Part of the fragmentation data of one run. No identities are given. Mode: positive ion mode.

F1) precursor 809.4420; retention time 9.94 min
strong (>30%): 809.4477
weak (<5%): 222.1618 252.2113 319.1435 354.1833 459.1236 485.3334 487.2768 577.4225 580.3517 584.3900 615.7248 651.4189 651.9216 664.3883 666.9965 721.3863 756.4182

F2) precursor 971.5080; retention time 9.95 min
strong (>30%): 971.4936
medium (5-30%): 339.1609 655.3262
weak (<5%): 133.0901 481.0988 490.1935 570.2432 613.4319 632.3851 656.3251 656.3505 662.4355 679.3083 735.8430 751.9251 822.5826 825.3902 968.4780

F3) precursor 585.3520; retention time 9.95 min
strong (>30%): 109.1061 112.1237 115.0763 121.0492 133.0857 243.2354 249.1696 253.1910 259.1983 283.1833 296.7787 308.1157 327.1995 346.1531 360.2151 439.2599 495.2544 544.2847

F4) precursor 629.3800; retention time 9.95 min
strong (>30%): 117.0966 133.0862 175.1308 177.1086 235.1294 243.2384 251.0718 406.1349 445.2904 482.3330 496.3037 588.2985 589.3929 600.3408 601.0645 607.3840 612.3381 612.3740

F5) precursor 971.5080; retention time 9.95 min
strong (>30%): 971.4982
medium (5-30%): 655.3202
weak (<5%): 117.0764 339.1648 534.6454 624.1044 638.6823 655.3661 662.4590 665.2236 687.3327 690.0554 707.0165 762.2494 809.4855 954.4359 954.5302 963.5845

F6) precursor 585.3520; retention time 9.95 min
strong (>30%): 133.0865 222.0869 257.2038 272.2176 291.2542 309.2028 317.1505 319.2258 342.2425 346.2000 375.2759 413.2677 421.6909 451.2366 484.2887 503.2697 545.0706 568.2142

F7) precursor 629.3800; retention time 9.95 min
strong (>30%): 103.0436 109.1049 112.1170 124.0912 133.0874 133.0949 144.0755 212.1339 226.1396 228.2122 272.1690 335.2069 345.1913 432.1124 477.1477 507.2992 570.2474 588.2755

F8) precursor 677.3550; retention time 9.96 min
strong (>30%): 123.0854 180.1123 233.1283 245.2025 393.4149 397.1482 400.7729 439.1613 454.2890 505.3472 514.7802 519.3202 519.8254 564.2233 580.3616 637.4172 642.3586 656.9811

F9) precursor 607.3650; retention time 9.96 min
strong (>30%): 123.0796 155.0966 165.0166 193.0871 193.1134 226.0972 233.1698 238.1157 257.1343 279.0443 297.2048 405.2848 453.2307 471.2720 502.3929 552.3250 565.3804 571.3038

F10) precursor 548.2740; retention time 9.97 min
strong (>30%): 95.0895 106.0732 115.0738 133.0836 263.1989 268.1958 277.1906 324.1554 375.1896 377.2230 382.1620 426.1351 426.1549 435.4298 476.3096 508.9256 512.4615 531.3789

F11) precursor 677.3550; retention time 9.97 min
strong (>30%): 339.1746 504.2653
medium (5-30%): 79.0611 87.0444 116.0745 425.7455 428.7588 461.2549 468.2930 548.3610 562.7447 579.4871 581.0080 582.3403 628.6520 637.3848 657.4109 660.3740

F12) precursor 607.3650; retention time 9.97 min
strong (>30%): 117.0965 125.0686 134.0950 197.1258 219.1295 267.2032 277.1790 311.2274 324.3281 345.2115 415.2102 416.6953 431.2150 485.3478 503.3216 536.7014 584.2296 590.3674

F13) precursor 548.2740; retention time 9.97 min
strong (>30%): 105.0696 119.0881 178.1170 189.1135 241.0871 245.1547 334.2372 401.7660 406.2454 421.2675 425.1521 431.7084 467.1350 467.3729 485.0888 487.2781 507.2483 539.2341

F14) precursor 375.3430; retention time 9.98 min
strong (>30%): 293.2967 294.3013
medium (5-30%): 193.1250
weak (<5%): 69.0360 109.1057 121.1020 163.0785 174.1255 174.9829 293.1557 294.1769 294.2696 317.1440 331.1700 335.1602 335.2636 348.1660 358.1161

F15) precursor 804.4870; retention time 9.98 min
strong (>30%): 787.4650 804.4988
medium (5-30%): 89.0585 89.0660 101.0599 105.0693 131.0861 133.0871 133.0950 147.0826 177.1113 225.1359 269.1547 373.2102 463.2800 683.4026 684.4035 788.4642

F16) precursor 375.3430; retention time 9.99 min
strong (>30%): 293.2961
medium (5-30%): 294.3027 330.1903
weak (<5%): 99.0542 100.0803 112.0404 120.0775 137.0596 151.1581 161.1009 178.0039 209.1073 221.1283 245.1545 249.1885 277.1490 292.1953 332.1666

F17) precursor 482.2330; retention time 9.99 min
strong (>30%): 227.1965 227.2067
medium (5-30%): 191.1841 228.1712 228.2062 339.1643 352.1497 355.2646 441.1667 441.2857
weak (<5%): 82.0679 131.0943 177.1311 221.1070 242.9893 253.1118 310.7711 465.3117

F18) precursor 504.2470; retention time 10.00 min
strong (>30%): 422.1488 424.1494
medium (5-30%): 105.0689 243.0471 260.1029 288.1385 375.1915 381.1139 382.1278 383.1189 420.7464 422.1229 423.1508 423.1812 445.2980 463.1452 487.2241 487.3055

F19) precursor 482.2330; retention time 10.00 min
strong (>30%): 227.2018 227.2136
medium (5-30%): 85.1016 116.1083 228.2037 240.2687 252.1887 271.1668 277.0696 357.2226 380.2513 382.4414 383.2690 430.2169 437.2241 438.2617 443.2120 465.2694

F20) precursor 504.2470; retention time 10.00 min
strong (>30%): 422.1480 424.1430
medium (5-30%): 105.0703 178.0852 260.1079 260.1169 270.9939 324.1615 337.0454 357.7834 381.1242 382.1224 406.7166 423.1132 423.1550 440.1680 487.3365 487.3564

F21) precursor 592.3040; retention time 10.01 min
strong (>30%): 383.2012 488.3489

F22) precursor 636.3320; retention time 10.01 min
strong (>30%): 149.0276 369.3703 464.2704 593.3926 619.1807

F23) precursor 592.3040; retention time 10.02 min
strong (>30%): 592.3223
weak (<5%): 591.3593 592.3749 592.3977

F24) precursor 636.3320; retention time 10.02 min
strong (>30%): 465.7726 595.3582 619.1730

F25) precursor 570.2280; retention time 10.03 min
strong (>30%): 227.2012
medium (5-30%): 228.2048
weak (<5%): 89.0657 133.0836 133.0912 177.1123

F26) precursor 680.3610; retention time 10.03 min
strong (>30%): 193.1341 250.0998 549.3122 598.3221 626.2811 632.4244 653.7882

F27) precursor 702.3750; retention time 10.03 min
strong (>30%): 227.2019
medium (5-30%): 133.0881 133.0966 177.1110 228.2026 371.1562 372.1615 380.7686 383.1478 387.1412 548.7915 556.3344 661.3897 664.3419 665.3300 684.4290 685.4689 696.7064

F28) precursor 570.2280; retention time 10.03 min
strong (>30%): 227.2017
medium (5-30%): 228.2041
weak (<5%): 133.0806 133.0888 177.1156 245.2233 271.2225 488.2758

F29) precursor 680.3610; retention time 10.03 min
strong (>30%): 83.0879 225.1297 334.1551 383.1894 385.8924 497.3253 510.2296 570.3051 589.0500 639.3871

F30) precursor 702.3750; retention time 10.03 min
strong (>30%): 227.2000
medium (5-30%): 133.0860 177.1129 228.2045 271.2237
weak (<5%): 89.0575 175.0983 309.1942 335.1597 355.1278 355.1410 371.1587 375.2187 463.2652 475.4669 603.2810 617.0682 685.4786

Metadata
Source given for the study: cover crops
Study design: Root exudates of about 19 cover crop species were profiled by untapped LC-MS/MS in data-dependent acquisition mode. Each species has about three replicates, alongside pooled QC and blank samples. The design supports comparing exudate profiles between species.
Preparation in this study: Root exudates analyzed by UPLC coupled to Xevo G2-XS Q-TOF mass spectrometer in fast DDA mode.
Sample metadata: material: root exudate
Dataset: CoverCrop RootExudates LCMS/MS DDA
